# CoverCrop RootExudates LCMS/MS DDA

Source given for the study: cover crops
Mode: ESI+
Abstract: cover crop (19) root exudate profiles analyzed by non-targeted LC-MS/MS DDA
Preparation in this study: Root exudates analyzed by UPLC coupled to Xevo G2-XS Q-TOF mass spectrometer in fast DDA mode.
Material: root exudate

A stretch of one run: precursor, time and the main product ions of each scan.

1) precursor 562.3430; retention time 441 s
#1 89.062 34
#2 149.025 52
#3 177.126 25
#4 207.063 37
#5 265.107 46
#6 281.152 30
#7 413.126 29
#8 413.140 21
#9 419.303 100
#10 419.328 35
#11 420.309 37
#12 447.316 32
#13 527.818 23
#14 545.311 29

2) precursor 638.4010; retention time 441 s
#1 99.044 40
#2 99.053 100
#3 144.084 37
#4 151.086 37
#5 226.113 54
#6 254.152 35
#7 279.191 38
#8 294.189 53
#9 295.169 35
#10 326.175 44
#11 415.240 76
#12 482.792 62
#13 489.268 45
#14 621.295 43

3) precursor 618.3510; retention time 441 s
#1 177.120 45
#2 296.231 49
#3 304.131 37
#4 324.181 45
#5 337.084 38
#6 344.685 68
#7 383.189 51
#8 459.289 40
#9 469.329 75
#10 537.137 100
#11 538.109 55
#12 543.055 50
#13 555.826 38
#14 618.356 89

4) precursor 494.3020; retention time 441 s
#1 99.087 17
#2 215.125 87
#3 215.136 100
#4 265.115 18
#5 306.224 16
#6 306.708 16
#7 311.181 14
#8 326.139 14
#9 340.160 17
#10 421.343 16
#11 436.205 36
#12 437.157 16
#13 465.234 16
#14 477.266 15

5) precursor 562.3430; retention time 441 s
#1 207.063 16
#2 207.073 14
#3 221.080 17
#4 279.140 30
#5 281.157 14
#6 289.160 16
#7 299.206 16
#8 413.130 38
#9 419.302 100
#10 419.323 33
#11 447.302 49
#12 505.342 17
#13 516.266 17
#14 519.291 16

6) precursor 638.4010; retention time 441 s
#1 121.064 24
#2 133.081 37
#3 133.093 100
#4 155.101 23
#5 165.095 32
#6 177.114 27
#7 196.103 23
#8 222.149 23
#9 281.151 31
#10 310.198 24
#11 313.109 24
#12 402.715 26
#13 473.271 29
#14 621.491 27

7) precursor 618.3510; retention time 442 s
#1 125.029 21
#2 133.082 25
#3 209.122 23
#4 225.840 29
#5 337.155 26
#6 377.087 24
#7 405.289 33
#8 519.318 31
#9 537.122 100
#10 543.319 22
#11 557.247 25
#12 574.285 21
#13 596.831 21
#14 618.346 75

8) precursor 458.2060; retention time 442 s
#1 211.112 100
#2 212.117 16
#3 224.120 28
#4 225.123 9
#5 225.132 9
#6 240.236 6
#7 278.165 4

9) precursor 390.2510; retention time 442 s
#1 95.087 11
#2 112.110 100
#3 112.117 86
#4 147.087 8
#5 229.175 9
#6 245.155 8
#7 311.115 8
#8 319.259 17
#9 329.090 24
#10 335.139 9
#11 349.131 8
#12 349.162 16
#13 351.160 32
#14 355.721 8

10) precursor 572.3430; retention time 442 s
#1 133.095 57
#2 147.085 42
#3 159.118 41
#4 167.073 61
#5 170.186 41
#6 271.232 57
#7 274.129 48
#8 330.187 38
#9 352.995 55
#10 357.180 47
#11 371.249 52
#12 375.194 43
#13 437.276 55
#14 469.081 100

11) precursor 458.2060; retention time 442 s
#1 211.112 100
#2 212.116 12
#3 224.118 26
#4 225.122 5
#5 278.164 6

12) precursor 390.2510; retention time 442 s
#1 112.113 100
#2 166.075 8
#3 186.102 7
#4 200.155 18
#5 217.167 7
#6 240.100 10
#7 245.157 12
#8 349.137 14
#9 349.205 8
#10 350.167 8
#11 351.151 9
#12 351.163 18
#13 382.749 14
#14 390.247 7
